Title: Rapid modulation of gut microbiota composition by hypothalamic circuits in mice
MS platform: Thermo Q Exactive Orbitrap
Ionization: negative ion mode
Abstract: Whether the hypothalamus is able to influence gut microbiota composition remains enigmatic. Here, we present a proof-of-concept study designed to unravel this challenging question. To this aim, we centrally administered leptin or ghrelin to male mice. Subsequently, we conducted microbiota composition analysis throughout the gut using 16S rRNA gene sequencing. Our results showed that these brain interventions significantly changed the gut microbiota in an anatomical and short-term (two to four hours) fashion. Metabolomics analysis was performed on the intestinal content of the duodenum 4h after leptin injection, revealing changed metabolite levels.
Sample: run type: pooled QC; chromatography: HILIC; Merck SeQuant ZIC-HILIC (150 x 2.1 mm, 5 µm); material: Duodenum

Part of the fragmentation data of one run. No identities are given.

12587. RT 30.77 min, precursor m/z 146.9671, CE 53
61.988:100

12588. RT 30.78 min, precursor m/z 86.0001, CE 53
86.000:100

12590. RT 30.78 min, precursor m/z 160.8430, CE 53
69.090:16 95.060:19 105.994:18 115.958:22 116.066:19 160.844:100

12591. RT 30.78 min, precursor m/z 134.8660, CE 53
65.015:21 65.041:9 66.010:9 91.989:16 91.993:22 92.026:54 99.928:9 134.867:100

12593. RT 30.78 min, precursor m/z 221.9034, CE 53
52.581:50 99.927:100 141.815:64 166.146:64

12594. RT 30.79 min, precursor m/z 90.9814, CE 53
50.202:82 50.976:87 61.060:98 62.133:98 65.800:89 70.683:100 74.345:92

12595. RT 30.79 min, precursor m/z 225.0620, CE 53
51.893:65 62.378:74 67.247:75 71.317:69 91.991:100 115.720:77 127.596:73

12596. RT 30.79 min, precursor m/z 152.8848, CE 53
51.244:66 65.958:73 75.355:76 89.118:75 91.991:74 118.191:79 139.221:100

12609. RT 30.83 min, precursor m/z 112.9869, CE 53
68.996:100 112.987:4

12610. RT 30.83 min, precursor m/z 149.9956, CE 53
73.406:13 89.290:14 106.006:32 122.001:20 135.612:19 143.263:15 149.996:100

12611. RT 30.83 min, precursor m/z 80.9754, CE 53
55.000:74 72.347:100

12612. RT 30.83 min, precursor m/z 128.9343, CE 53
55.119:13 59.091:13 84.944:100 91.992:26

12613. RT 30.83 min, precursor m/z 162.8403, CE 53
61.988:100 162.841:11

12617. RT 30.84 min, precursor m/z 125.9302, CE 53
54.425:50 63.736:55 64.577:77 65.998:76 102.958:64 104.792:66 116.165:63 125.931:100

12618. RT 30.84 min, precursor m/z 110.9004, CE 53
52.518:67 52.645:70 67.475:79 72.962:88 75.374:80 77.345:99 79.958:100

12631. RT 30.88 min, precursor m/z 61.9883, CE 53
61.988:100

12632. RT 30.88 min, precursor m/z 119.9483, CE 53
61.988:100

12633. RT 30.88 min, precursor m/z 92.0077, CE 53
52.043:82 75.046:92 79.683:100

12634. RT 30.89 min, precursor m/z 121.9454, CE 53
61.988:100

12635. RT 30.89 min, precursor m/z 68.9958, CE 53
69.009:100

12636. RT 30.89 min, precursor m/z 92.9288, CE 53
52.975:16 64.007:21 64.038:20 65.015:66 92.929:100

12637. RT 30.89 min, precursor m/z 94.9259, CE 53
65.952:28 91.990:32 94.926:100

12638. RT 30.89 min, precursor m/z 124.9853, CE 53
52.562:5 60.259:4 61.988:100 96.961:4 103.009:5

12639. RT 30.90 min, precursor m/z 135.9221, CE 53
57.988:5 61.988:100 91.990:10

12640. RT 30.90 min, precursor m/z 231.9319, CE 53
56.057:7 61.988:100 71.046:7 91.993:12 94.038:8 99.927:20

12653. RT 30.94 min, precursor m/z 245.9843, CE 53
61.988:100

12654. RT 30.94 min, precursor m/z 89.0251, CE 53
51.633:6 73.911:6 75.604:6 89.025:100

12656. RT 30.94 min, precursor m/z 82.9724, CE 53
54.433:78 59.821:100 66.387:84 66.391:90 71.124:85

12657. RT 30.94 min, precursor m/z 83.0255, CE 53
56.975:9 57.043:9 63.441:9 76.180:10 81.513:9 83.026:100

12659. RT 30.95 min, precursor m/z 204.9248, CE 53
50.968:7 61.988:100 91.989:23 180.111:9

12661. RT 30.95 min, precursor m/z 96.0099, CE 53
50.003:75 51.208:14 57.180:14 67.315:16 68.014:100 82.638:16 88.830:17

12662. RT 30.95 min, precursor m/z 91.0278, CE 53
55.526:81 76.859:90 79.442:100

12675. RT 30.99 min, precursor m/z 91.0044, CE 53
50.612:92 73.158:86 85.622:88 89.082:100

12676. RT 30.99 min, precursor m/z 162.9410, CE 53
61.988:100

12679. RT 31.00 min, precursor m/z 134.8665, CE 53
55.910:7 65.015:23 92.026:44 99.927:11 115.974:9 134.867:100

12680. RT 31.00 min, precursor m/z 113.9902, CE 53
55.081:36 55.921:32 61.918:31 68.996:100 69.999:100 91.990:42 103.040:43

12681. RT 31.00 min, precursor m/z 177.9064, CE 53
51.204:11 61.988:100 66.624:14 73.722:13 87.744:14 91.990:14 104.145:15 160.265:16

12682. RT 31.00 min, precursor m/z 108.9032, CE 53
77.386:84 92.026:100 106.280:93

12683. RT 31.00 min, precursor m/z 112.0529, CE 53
53.468:31 54.965:36 56.113:35 61.501:34 64.301:32 64.586:35 73.680:38 77.861:35 109.519:38 112.053:100

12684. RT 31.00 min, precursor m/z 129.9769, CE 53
50.859:10 60.986:10 61.988:100 98.541:11

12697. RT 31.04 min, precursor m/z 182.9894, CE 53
68.996:100 112.987:26

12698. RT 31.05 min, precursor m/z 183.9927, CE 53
68.996:100 69.999:46 112.987:12 113.990:18

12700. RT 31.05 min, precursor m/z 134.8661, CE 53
65.015:25 91.992:19 92.026:33 134.867:100

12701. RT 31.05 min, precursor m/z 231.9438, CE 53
61.988:100 91.992:16 99.927:11 105.932:7

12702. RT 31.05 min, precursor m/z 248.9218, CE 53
65.522:39 69.247:42 76.311:40 78.182:37 99.927:100 113.176:35 135.728:37

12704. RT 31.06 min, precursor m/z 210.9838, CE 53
58.012:80 60.461:82 84.170:92 102.703:100 114.484:90 117.737:82 134.423:91

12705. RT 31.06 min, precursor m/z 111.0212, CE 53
50.776:38 52.978:43 56.244:45 59.218:45 62.617:48 62.644:50 63.280:50 68.634:38 69.822:47 79.958:75 91.632:44 91.991:100 103.837:48

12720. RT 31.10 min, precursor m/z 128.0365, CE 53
58.559:10 68.318:12 82.910:10 90.014:10 128.037:100

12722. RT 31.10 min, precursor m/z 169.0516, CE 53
55.066:28 55.987:30 67.019:37 69.044:29 83.014:100 85.030:34 120.070:30 141.018:35 169.052:56

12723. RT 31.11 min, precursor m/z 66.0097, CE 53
62.500:1 66.010:100

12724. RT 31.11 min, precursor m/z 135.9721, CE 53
61.988:100 91.988:7 127.889:6 135.972:18

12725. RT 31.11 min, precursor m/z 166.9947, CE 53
62.381:18 67.318:19 68.996:100 81.537:21 83.781:18 91.990:27 107.670:19 123.712:19 130.719:19 145.027:18

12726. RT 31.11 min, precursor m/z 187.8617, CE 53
54.075:17 61.988:100 129.926:16 141.870:29 149.052:17 159.880:28

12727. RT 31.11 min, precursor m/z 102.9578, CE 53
50.655:50 51.268:51 58.964:54 59.014:80 61.988:100 67.541:51 73.228:56 75.703:58 77.621:51

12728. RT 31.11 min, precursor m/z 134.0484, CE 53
52.896:23 52.928:24 65.015:25 103.975:25 134.049:100

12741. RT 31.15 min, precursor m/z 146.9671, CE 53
61.988:100

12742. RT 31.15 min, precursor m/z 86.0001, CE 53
62.450:5 66.475:6 79.261:5 86.000:100

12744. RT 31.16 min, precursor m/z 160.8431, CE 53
51.577:20 55.212:24 56.839:25 87.981:27 91.991:63 121.553:28 160.843:100

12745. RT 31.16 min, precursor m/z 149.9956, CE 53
63.886:57 76.046:66 91.050:63 91.990:100

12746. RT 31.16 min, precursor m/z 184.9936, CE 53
68.996:100 79.950:14 85.989:15 91.989:33 91.994:18 114.992:18 126.836:18 165.992:17

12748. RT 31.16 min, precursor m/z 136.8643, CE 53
55.907:20 65.999:27 68.997:18 93.035:21 136.864:100

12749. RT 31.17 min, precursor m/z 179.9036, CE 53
59.406:25 61.988:100 63.684:31 67.418:28 80.083:39 91.990:36 113.825:29 121.769:33

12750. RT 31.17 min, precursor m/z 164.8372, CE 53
61.988:100 91.990:42 151.187:29 158.974:25

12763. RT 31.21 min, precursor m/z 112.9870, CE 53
68.996:100

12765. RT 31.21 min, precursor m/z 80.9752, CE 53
51.368:100 53.564:94 53.838:100 72.332:93

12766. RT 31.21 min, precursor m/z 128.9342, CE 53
84.944:100 91.990:18 95.995:14 101.093:15 119.999:15

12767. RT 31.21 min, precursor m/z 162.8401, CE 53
61.988:100 91.992:7 162.841:9

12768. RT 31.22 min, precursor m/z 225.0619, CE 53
59.544:64 60.713:70 71.659:67 74.990:60 82.208:74 88.720:81 91.991:94 147.772:67 189.457:73 212.886:74 219.375:100

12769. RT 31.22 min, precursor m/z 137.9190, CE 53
61.988:100 63.079:14 85.254:14 85.861:17 87.721:14 91.992:21

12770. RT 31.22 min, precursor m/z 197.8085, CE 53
50.943:39 61.988:100 68.996:53 162.840:89

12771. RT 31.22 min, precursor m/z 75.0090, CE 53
55.320:36 56.392:33 62.612:46 64.269:33 70.647:44 75.009:100

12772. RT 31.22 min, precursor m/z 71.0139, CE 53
56.698:20 59.910:18 71.014:100

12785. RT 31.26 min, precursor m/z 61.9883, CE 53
61.988:100

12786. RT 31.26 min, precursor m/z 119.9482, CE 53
61.988:100

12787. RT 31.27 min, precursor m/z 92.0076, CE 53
52.543:82 57.602:94 58.343:83 60.208:88 63.047:86 65.677:97 66.959:100 67.071:88 84.264:90

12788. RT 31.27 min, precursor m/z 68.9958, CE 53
50.014:98 54.867:100

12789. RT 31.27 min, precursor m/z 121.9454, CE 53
61.988:100

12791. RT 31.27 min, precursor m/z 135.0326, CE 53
51.019:14 65.015:50 66.010:28 85.875:16 91.991:20 92.026:100 99.927:42 110.033:16 135.032:72

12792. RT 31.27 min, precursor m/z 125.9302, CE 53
65.999:93 91.992:100 114.047:55 125.930:90

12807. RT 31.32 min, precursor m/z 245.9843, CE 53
61.988:100

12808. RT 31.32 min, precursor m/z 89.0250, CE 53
51.888:7 55.293:6 62.068:8 69.204:8 89.025:100

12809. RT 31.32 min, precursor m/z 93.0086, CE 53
62.933:21 65.015:63 65.999:45 93.010:100

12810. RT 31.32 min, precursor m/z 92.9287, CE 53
65.015:100 65.999:53 92.929:92

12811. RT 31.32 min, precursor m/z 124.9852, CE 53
61.988:100 68.211:4 115.869:5

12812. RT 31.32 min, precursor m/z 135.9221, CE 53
57.076:6 61.988:100 67.883:6 68.919:6 121.985:6

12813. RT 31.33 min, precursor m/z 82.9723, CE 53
52.564:78 53.572:82 67.504:80 71.397:100 80.328:93

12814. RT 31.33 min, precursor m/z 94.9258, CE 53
54.373:40 76.678:48 94.926:100

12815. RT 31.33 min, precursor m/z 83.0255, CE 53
75.058:8 76.411:9 77.112:8 83.026:100

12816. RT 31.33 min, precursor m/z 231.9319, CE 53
61.988:100 91.989:9 91.993:9 99.927:13

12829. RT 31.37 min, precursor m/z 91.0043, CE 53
54.860:87 62.993:93 67.178:100 68.326:97

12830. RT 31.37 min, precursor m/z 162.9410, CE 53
61.988:100
